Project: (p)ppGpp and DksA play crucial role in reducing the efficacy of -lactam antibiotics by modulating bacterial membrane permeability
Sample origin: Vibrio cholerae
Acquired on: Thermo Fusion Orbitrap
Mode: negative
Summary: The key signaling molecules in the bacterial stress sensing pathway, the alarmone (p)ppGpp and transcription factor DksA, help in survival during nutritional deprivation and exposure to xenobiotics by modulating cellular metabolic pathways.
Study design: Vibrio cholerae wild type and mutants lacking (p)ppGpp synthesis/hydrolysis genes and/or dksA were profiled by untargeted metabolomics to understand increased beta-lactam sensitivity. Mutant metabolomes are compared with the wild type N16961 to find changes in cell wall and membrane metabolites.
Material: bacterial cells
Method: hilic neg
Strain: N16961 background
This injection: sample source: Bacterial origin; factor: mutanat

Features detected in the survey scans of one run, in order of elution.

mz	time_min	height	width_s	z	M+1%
127.0512	6.29	3.4e4	9	-	-
243.0390	6.29	2.5e4	9	-	-
341.0257	6.29	2.3e4	16	-	-
228.0280	6.29	1.3e4	21	-	-
288.9969	6.29	1.3e4	14	-	-
241.0120	6.29	1.2e4	14	-	-
541.0347	6.29	1.0e4	11	-	-
273.0020	6.29	8.9e3	12	-	-
624.9747	6.29	7.9e3	7	-	-
426.0224	6.29	7.8e3	28	-	-
324.9733	6.32	4.3e4	14	-	-
362.0509	6.32	4.1e4	14	-	-
266.9678	6.32	3.6e4	16	-	-
221.0667	6.32	3.4e4	9	-	-
497.0916	6.32	3.2e4	9	-	-
296.9785	6.32	3.1e4	16	-	-
113.0355	6.32	2.9e4	11	-	-
173.0090	6.32	2.9e4	28	-	-
236.9573	6.32	2.8e4	14	-	-
654.9856	6.32	2.8e4	11	-	-
549.0630	6.32	2.4e4	11	-	-
342.9840	6.32	1.8e4	14	-	-
692.9415	6.32	1.8e4	12	-	-
114.0195	6.32	1.7e4	16	-	-
310.9577	6.32	1.7e4	7	-	-
143.0349	6.32	1.6e4	25	-	-
790.9182	6.32	1.5e4	11	-	-
393.0443	6.32	1.5e4	12	-	-
229.0231	6.32	1.3e4	7	-	-
294.9627	6.32	1.2e4	9	-	-
354.9839	6.32	1.0e4	12	-	-
499.1072	6.32	1.0e4	16	-	-
424.9660	6.32	9.0e3	12	-	-
445.0159	6.32	8.2e3	9	-	-
420.0217	6.32	8.2e3	11	-	-
87.0450	6.32	6.5e3	66	-	-
828.8741	6.32	6.3e3	9	-	-
223.0014	6.32	6.1e3	7	-	-
636.9748	6.32	4.9e3	11	-	-
179.0561	6.35	4.8e4	11	-	-
454.9765	6.35	4.7e4	9	-	-
387.0101	6.35	3.6e4	9	-	-
530.8883	6.35	3.5e4	16	-	-
537.0630	6.35	3.3e4	7	-	-
590.9097	6.35	3.1e4	11	-	-
387.1146	6.35	2.9e4	9	-	-
378.9815	6.35	2.4e4	12	-	-
358.9479	6.35	2.3e4	11	-	-
184.9856	6.35	2.2e4	21	-	-
252.9521	6.35	2.0e4	11	-	-
476.9584	6.35	1.8e4	12	-	-
752.9623	6.35	1.8e4	9	-	-
617.0294	6.35	1.7e4	9	-	-
266.0705	6.35	1.6e4	9	-	-
726.8429	6.35	1.3e4	11	-	-
432.9113	6.35	1.2e4	16	-	-
281.0880	6.35	1.2e4	7	-	-
254.9004	6.35	1.1e4	9	-	-
554.1234	6.35	1.1e4	7	-	-
281.0045	6.35	1.0e4	14	-	-
688.8865	6.35	1.0e4	7	-	-
116.9828	6.35	9.8e3	14	-	-
319.0436	6.35	8.2e3	7	-	-
306.0668	6.35	7.9e3	7	-	-
246.9503	6.35	5.9e3	14	-	-
349.0180	6.35	5.6e3	9	-	-
574.9354	6.35	5.5e3	11	-	-
748.8239	6.35	5.4e3	9	-	-
774.9443	6.35	4.8e3	9	-	-
292.9237	6.38	3.7e4	21	-	-
447.9585	6.38	3.5e4	9	-	-
556.1650	6.38	3.2e4	7	-	-
291.0836	6.38	3.1e4	11	-	-
196.8949	6.38	3.0e4	9	-	-
610.0114	6.38	2.9e4	9	-	-
258.0387	6.38	2.5e4	14	-	-
512.0343	6.38	2.5e4	9	-	-
180.0877	6.38	2.4e4	11	-	-
98.9737	6.38	1.4e4	25	-	-
707.9882	6.38	1.4e4	7	-	-
174.9469	6.38	1.4e4	18	-	-
296.0518	6.38	1.2e4	7	-	-
385.0656	6.38	1.1e4	14	-	-
198.0174	6.38	7.5e3	25	-	-
431.9844	6.38	6.7e3	7	-	-
95.0249	6.38	6.7e3	66	-	-
888.8952	6.38	6.4e3	7	-	-
275.0177	6.38	5.3e3	12	-	-
113.0606	6.38	5.3e3	59	-	-
628.8655	6.41	2.7e4	12	-	-
174.0883	6.41	2.3e4	7	-	-
287.9814	6.41	2.1e4	9	-	-
485.9144	6.41	1.8e4	9	-	-
180.9309	6.41	1.5e4	34	-	-
545.9353	6.41	1.5e4	7	-	-
334.0077	6.41	1.3e4	7	-	-
583.8915	6.41	1.2e4	7	-	-
647.9674	6.41	9.7e3	7	-	-
159.1025	6.41	8.3e3	83	-	-
423.9142	6.41	7.0e3	7	-	-
93.0093	6.41	5.7e3	28	-	-
468.8880	6.44	1.5e4	21	-	-
666.8214	6.44	1.5e4	14	-	-
514.9144	6.44	1.3e4	14	-	-
498.1612	6.44	1.2e4	9	-	-
764.7980	6.44	1.2e4	11	-	-
558.1822	6.44	1.1e4	7	-	-
612.8913	6.44	8.3e3	12	-	-
650.8475	6.44	7.4e3	12	-	-
452.9142	6.44	7.3e3	20	-	-
191.1077	6.44	7.3e3	66	-	-
568.8441	6.44	7.3e3	16	-	-
234.9006	6.44	7.3e3	14	-	-
700.7220	6.44	7.2e3	9	-	-
222.9681	6.44	7.2e3	35	-	-
215.0099	6.44	6.7e3	58	-	-
802.7543	6.44	6.7e3	11	-	-
141.0920	6.44	5.5e3	50	-	-
368.8354	6.46	4.3e4	20	-	-
425.0809	6.46	4.2e4	9	-	-
178.9726	6.46	3.0e4	37	-	-
428.8566	6.46	2.7e4	23	-	-
214.8919	6.46	1.9e4	20	-	-
216.9285	6.46	1.5e4	18	-	-
604.8212	6.46	1.4e4	16	-	-
332.8778	6.46	1.1e4	27	-	-
439.0965	6.46	8.0e3	9	-	-
312.8690	6.46	7.3e3	20	-	-
542.7244	6.46	7.2e3	12	-	-
198.9179	6.46	7.0e3	18	-	-
155.0713	6.46	5.7e3	14	-	-
318.1309	6.49	3.1e4	9	-	-
314.9058	6.49	2.5e4	30	-	-
504.7684	6.49	2.5e4	11	-	-
466.8124	6.49	2.4e4	18	-	-
442.7681	6.49	2.3e4	20	-	-
352.8617	6.49	2.0e4	41	-	-
290.8613	6.49	1.9e4	32	-	-
220.9711	6.49	1.7e4	35	-	-
488.7945	6.49	1.3e4	12	-	-
450.8386	6.49	1.1e4	37	-	-
602.7457	6.49	1.0e4	16	-	-
196.9447	6.49	1.0e4	23	-	-
444.7657	6.49	9.7e3	37	-	-
406.7914	6.49	9.0e3	12	-	-
640.7014	6.49	8.9e3	9	-	-
518.6982	6.49	8.8e3	12	-	-
151.0611	6.49	8.8e3	51	-	-
624.7273	6.49	7.9e3	11	-	-
610.8551	6.49	7.2e3	18	-	-
185.1547	6.49	7.1e3	64	-	-
350.8248	6.49	5.8e3	16	-	-
390.8174	6.49	5.6e3	16	-	-
112.0402	6.49	5.2e3	50	-	-
376.9449	6.52	2.8e4	35	-	-
154.9281	6.52	2.2e4	23	-	-
172.8990	6.52	2.1e4	28	-	-
380.7678	6.52	1.5e4	25	-	-
382.7652	6.52	1.3e4	27	-	-
130.9571	6.52	1.3e4	12	-	-
474.9218	6.52	1.3e4	21	-	-
282.7908	6.52	1.2e4	28	-	-
194.9059	6.52	1.1e4	12	-	-
180.8399	6.52	1.1e4	43	-	-
366.7911	6.52	9.0e3	32	-	-
292.8586	6.52	8.7e3	30	-	-
464.7500	6.52	8.3e3	23	-	-
117.0555	6.52	7.6e3	57	-	-
244.8349	6.52	6.9e3	28	-	-
158.0821	6.52	6.8e3	37	-	-
288.8246	6.52	6.7e3	14	-	-
636.6597	6.52	5.3e3	7	-	-
246.8320	6.52	5.1e3	11	-	-
112.9991	6.52	5.0e3	48	-	-
265.1481	6.52	5.0e3	32	-	-
110.8988	6.55	4.2e4	35	-	-
306.8352	6.55	4.1e4	27	-	-
308.8326	6.55	2.0e4	28	-	-
388.8384	6.55	1.7e4	35	-	-
268.8794	6.55	9.7e3	28	-	-
390.8360	6.55	9.6e3	16	-	-
112.8959	6.55	9.4e3	34	-	-
578.7009	6.55	8.9e3	16	-	-
390.9009	6.55	8.7e3	32	-	-
480.7239	6.55	8.1e3	18	-	-
110.0246	6.55	7.4e3	57	-	-
316.8640	6.55	7.3e3	32	-	-
103.0399	6.55	6.7e3	41	-	-
456.6979	6.55	6.6e3	23	-	-
279.2331	6.55	6.4e3	51	-	-
118.0409	6.55	5.5e3	60	-	-
119.0249	6.55	5.5e3	37	-	-
137.9178	6.55	4.8e3	27	-	-
116.9284	6.58	3.2e4	37	-	-
404.8123	6.58	2.5e4	35	-	-
250.1330	6.58	2.4e4	7	-	-
94.9249	6.58	1.7e4	34	-	-
426.7939	6.58	1.2e4	20	-	-
406.8098	6.58	1.2e4	35	-	-
364.7939	6.58	1.1e4	28	-	-
512.8778	6.58	1.0e4	27	-	-
284.7880	6.58	9.5e3	27	-	-
516.7006	6.58	7.4e3	16	-	-
428.7916	6.58	7.4e3	34	-	-
156.9252	6.58	7.2e3	34	-	-
418.7237	6.58	7.2e3	23	-	-
580.6985	6.58	6.9e3	9	-	-
420.7211	6.58	6.8e3	28	-	-
500.7270	6.58	6.3e3	30	-	-
213.1497	6.58	5.6e3	48	-	-
127.0147	6.58	5.5e3	11	-	-
257.9345	6.58	5.1e3	14	-	-
110.8999	6.58	5.1e3	35	-	-
92.9278	6.61	2.4e4	34	-	-
135.9208	6.61	1.3e4	35	-	-
562.7271	6.61	8.1e3	18	-	-
125.0355	6.61	7.8e3	66	-	-
360.9709	6.61	7.5e3	28	-	-
420.2507	6.61	6.0e3	43	-	-
404.7469	6.61	6.0e3	28	-	-
368.8539	6.61	5.8e3	25	-	-
414.8413	6.61	5.7e3	43	-	-
450.8775	6.61	5.2e3	25	-	-
390.7968	6.61	4.8e3	14	-	-
412.8829	6.64	1.7e4	34	-	-
502.7895	6.64	1.1e4	35	-	-
366.8564	6.64	7.6e3	32	-	-
185.0819	6.64	7.2e3	32	-	-
675.0718	6.67	1.3e4	7	-	-
225.1861	6.67	7.9e3	60	-	-
100.0038	6.67	7.7e3	19	-	-
127.0763	6.67	7.6e3	27	-	-
480.7424	6.67	7.2e3	32	-	-
241.1810	6.67	7.1e3	37	-	-
294.1793	6.67	7.0e3	53	-	-
171.8742	6.67	5.8e3	51	-	-
215.0328	6.67	5.4e3	30	-	-
341.1091	6.70	4.6e4	7	1	13
601.1392	6.70	4.2e4	9	1	20
161.0454	6.70	4.1e4	12	-	-
549.1675	6.70	3.3e4	9	1	22
661.1603	6.70	3.1e4	7	-	-
637.1160	6.70	1.4e4	7	-	-
699.1163	6.70	1.3e4	7	-	-
383.1195	6.70	1.1e4	7	-	-
443.1411	6.70	1.0e4	7	-	-
425.1304	6.70	8.9e3	7	-	-
110.0358	6.70	7.5e3	55	-	-
737.0726	6.70	7.2e3	7	-	-
502.7243	6.70	5.4e3	19	-	-
150.0017	6.73	1.2e4	131	-	-
462.7710	6.73	7.8e3	28	-	-
478.7449	6.73	7.2e3	30	-	-
266.8169	6.73	7.1e3	27	-	-
464.7684	6.73	6.3e3	28	-	-
375.2485	6.73	5.7e3	39	-	-
135.9708	6.73	5.4e3	32	-	-
312.1723	6.73	5.3e3	39	-	-
91.0300	6.76	1.2e4	69	-	-
143.9155	6.76	1.1e4	39	-	-
488.8131	6.76	9.0e3	30	-	-
504.7870	6.76	8.8e3	35	-	-
276.9499	6.76	8.1e3	43	-	-
140.9860	6.76	7.9e3	34	-	-
291.0275	6.76	5.2e3	46	-	-
320.7647	6.76	4.8e3	18	-	-
106.0409	6.79	1.3e4	41	-	-
310.8514	6.79	8.3e3	21	-	-
524.7721	6.79	6.3e3	35	-	-
85.0293	6.79	6.3e3	23	-	-
268.8141	6.79	6.3e3	27	-	-
526.7689	6.79	5.9e3	32	-	-
151.0399	6.79	5.7e3	53	-	-
440.7237	6.79	4.8e3	25	-	-
339.2002	6.79	4.8e3	21	-	-
159.9652	6.82	1.3e4	34	-	-
486.8155	6.82	1.3e4	18	-	-
510.8598	6.82	1.0e4	32	-	-
248.8115	6.82	7.9e3	23	-	-
262.8456	6.82	7.7e3	28	-	-
560.7481	6.82	6.4e3	32	-	-
232.8374	6.82	5.9e3	25	-	-
608.8371	6.82	5.6e3	19	-	-
336.8879	6.82	5.4e3	30	-	-
470.8415	6.82	5.2e3	21	-	-
97.0405	6.82	5.2e3	16	-	-
146.0457	6.85	4.3e4	7	-	-
235.0759	6.85	1.7e4	9	-	-
256.8821	6.85	6.4e3	27	-	-
80.9166	6.85	5.1e3	41	-	-
322.7441	6.85	4.9e3	27	-	-
264.8428	6.85	4.9e3	23	-	-
134.8945	6.88	4.6e4	18	-	-
157.1232	6.88	3.1e4	39	-	-
174.9924	6.88	1.5e4	41	-	-
119.9468	6.88	6.3e3	30	-	-
143.9913	6.88	5.8e3	28	-	-
600.7667	6.88	5.5e3	30	-	-
102.9566	6.88	5.4e3	30	-	-
163.0399	6.88	5.0e3	35	-	-
701.1916	6.91	3.1e4	9	-	-
227.0440	6.91	2.2e4	9	-	-
763.1925	6.91	1.9e4	9	-	-
176.8433	6.91	1.6e4	43	-	-
823.2133	6.91	1.0e4	7	-	-
248.9734	6.91	7.4e3	57	-	-
344.8488	6.91	5.8e3	27	-	-
127.0147	6.91	5.8e3	18	-	-
136.0402	6.91	5.6e3	43	-	-
326.1108	6.91	5.5e3	48	-	-
452.8365	6.91	5.1e3	32	-	-
118.9694	6.94	2.1e4	34	-	-
99.0062	6.94	2.0e4	32	-	-
334.8958	6.94	1.1e4	27	-	-
354.8594	6.94	9.9e3	18	-	-
330.8148	6.94	8.2e3	19	-	-
158.9116	6.94	7.3e3	57	-	-
230.8403	6.94	7.2e3	27	-	-
270.9161	6.94	6.4e3	27	-	-
622.7491	6.94	5.7e3	34	-	-
136.9910	6.94	5.4e3	14	-	-
168.9805	6.94	5.3e3	18	-	-
183.1026	6.94	5.3e3	57	-	-
362.8203	6.94	5.1e3	27	-	-
242.9854	6.94	5.1e3	18	-	-
177.0920	6.94	4.8e3	41	-	-
343.9952	6.94	4.8e3	14	-	-
169.8771	6.97	1.5e4	57	-	-
391.0213	6.97	1.3e4	11	-	-
178.8404	6.97	1.1e4	41	-	-
328.8173	6.97	9.8e3	35	-	-
584.7925	6.97	8.4e3	30	-	-
124.0402	6.97	8.3e3	80	-	-
171.0662	6.97	7.9e3	27	-	-
167.9832	6.97	6.9e3	37	-	-
94.9804	6.97	6.5e3	30	-	-
92.0252	6.97	5.3e3	53	-	-
218.0065	6.97	5.0e3	39	-	-
434.8648	6.97	4.8e3	18	-	-
143.0712	7.00	4.0e4	133	-	-
254.8848	7.00	1.6e4	32	-	-
344.7913	7.00	1.3e4	39	-	-
134.9255	7.00	1.2e4	27	-	-
109.0406	7.00	1.2e4	67	-	-
247.0491	7.00	8.3e3	9	-	-
205.1598	7.00	7.6e3	50	-	-
368.8933	7.00	7.5e3	28	-	-
160.9113	7.00	7.2e3	39	-	-
408.8284	7.00	5.7e3	19	-	-
213.1860	7.00	5.4e3	46	-	-
234.1582	7.00	5.4e3	66	-	-
466.8701	7.00	5.3e3	19	-	-
278.9293	7.03	2.4e4	34	-	-
178.8429	7.03	1.6e4	41	-	-
236.9187	7.03	1.3e4	32	-	-
346.7886	7.03	1.3e4	37	-	-
246.8143	7.03	1.2e4	32	-	-
172.9579	7.03	1.1e4	19	-	-
370.8150	7.03	1.1e4	11	-	-
228.8481	7.03	1.0e4	32	-	-
540.7454	7.03	9.4e3	19	-	-
435.2697	7.03	7.6e3	53	-	-
602.7641	7.03	7.4e3	27	-	-
360.8228	7.03	6.9e3	21	-	-
328.8228	7.03	6.3e3	19	-	-
90.9357	7.03	5.6e3	16	-	-
310.7941	7.03	5.5e3	16	-	-
122.0327	7.03	5.3e3	50	-	-
173.1182	7.03	4.8e3	39	-	-
827.2682	7.06	3.8e4	5	-	-
270.8588	7.06	3.5e4	32	-	-
334.8385	7.06	2.9e4	7	-	-
160.9492	7.06	2.5e4	9	-	-
236.8613	7.06	2.3e4	7	-	-
432.8154	7.06	2.2e4	9	-	-
167.8775	7.06	1.8e4	59	-	-
326.8252	7.06	1.7e4	9	-	-
370.8334	7.06	1.7e4	30	-	-
272.8562	7.06	1.5e4	30	-	-
530.7928	7.06	1.4e4	7	-	-
468.8105	7.06	1.2e4	14	-	-
526.8340	7.06	1.2e4	41	-	-
424.8024	7.06	1.1e4	14	-	-
468.7922	7.06	8.6e3	12	-	-
336.8365	7.06	8.3e3	11	-	-
522.7791	7.06	7.9e3	5	-	-
396.8388	7.06	7.8e3	11	-	-
387.2754	7.06	6.6e3	18	-	-
408.7709	7.06	6.5e3	9	-	-
566.7694	7.06	6.3e3	9	-	-
372.8312	7.06	6.3e3	7	-	-
592.7931	7.06	4.8e3	12	-	-
350.8696	7.09	4.6e4	12	-	-
114.9801	7.09	4.4e4	14	-	-
394.8595	7.09	4.2e4	11	-	-
296.8825	7.09	3.5e4	12	-	-
492.8369	7.09	2.6e4	11	-	-
448.8467	7.09	2.6e4	11	-	-
116.9594	7.09	1.8e4	9	-	-
564.7900	7.09	1.7e4	12	-	-
